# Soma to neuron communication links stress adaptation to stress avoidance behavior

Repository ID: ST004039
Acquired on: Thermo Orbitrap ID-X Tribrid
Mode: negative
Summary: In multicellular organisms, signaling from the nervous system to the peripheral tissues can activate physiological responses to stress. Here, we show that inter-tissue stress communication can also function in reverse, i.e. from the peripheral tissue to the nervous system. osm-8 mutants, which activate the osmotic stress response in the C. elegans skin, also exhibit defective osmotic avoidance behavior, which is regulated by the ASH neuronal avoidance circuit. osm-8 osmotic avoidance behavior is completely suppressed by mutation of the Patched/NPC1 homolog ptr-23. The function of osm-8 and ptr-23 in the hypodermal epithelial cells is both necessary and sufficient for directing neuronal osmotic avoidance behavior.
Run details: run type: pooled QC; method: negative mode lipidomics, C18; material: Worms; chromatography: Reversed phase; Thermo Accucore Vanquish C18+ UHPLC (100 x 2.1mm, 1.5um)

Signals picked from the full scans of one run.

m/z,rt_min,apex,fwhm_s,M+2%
709.4806,9.02,9.8e4,11,-
779.4858,9.02,5.8e4,6,-
671.4651,9.02,5.8e4,8,-
795.5178,9.02,5.6e4,6,-
309.2797,9.02,5.2e4,102,-
349.1864,9.02,4.3e4,34,-
808.5134,9.04,3.0e5,9,-
746.4970,9.04,1.8e5,9,-
784.5123,9.04,1.0e5,9,-
531.2443,9.07,6.6e4,180,-
920.5621,9.07,5.4e4,14,-
517.2284,9.07,4.5e4,38,-
415.1605,9.07,4.3e4,14,-
807.5175,9.09,2.0e5,8,-
383.2071,9.09,6.5e4,535,-
577.2863,9.09,5.2e4,137,-
721.4807,9.12,2.0e5,8,-
908.5621,9.12,1.4e5,12,-
587.3068,9.12,4.5e4,38,-
507.2806,9.12,4.3e4,43,-
408.3479,9.14,1.1e5,9,-
388.2053,9.14,5.7e4,119,-
437.2388,9.14,4.9e4,35,-
603.3382,9.14,4.2e4,17,-
790.5371,9.17,2.0e5,8,-
896.5618,9.17,1.1e5,9,-
369.1914,9.19,9.2e4,434,-
742.5023,9.19,8.1e4,11,-
853.5783,9.22,2.2e5,29,-
411.3839,9.22,2.1e5,15,-
705.4731,9.22,9.0e4,9,-
415.1604,9.22,4.5e4,38,-
455.3737,9.22,4.4e4,61,-
965.5354,9.24,1.9e5,9,-
768.5173,9.24,1.8e5,9,-
432.9531,9.24,5.1e4,50,-
577.3226,9.24,4.6e4,30,-
331.2124,9.24,4.5e4,104,-
409.3319,9.24,4.5e4,18,-
305.1604,9.27,1.4e5,733,-
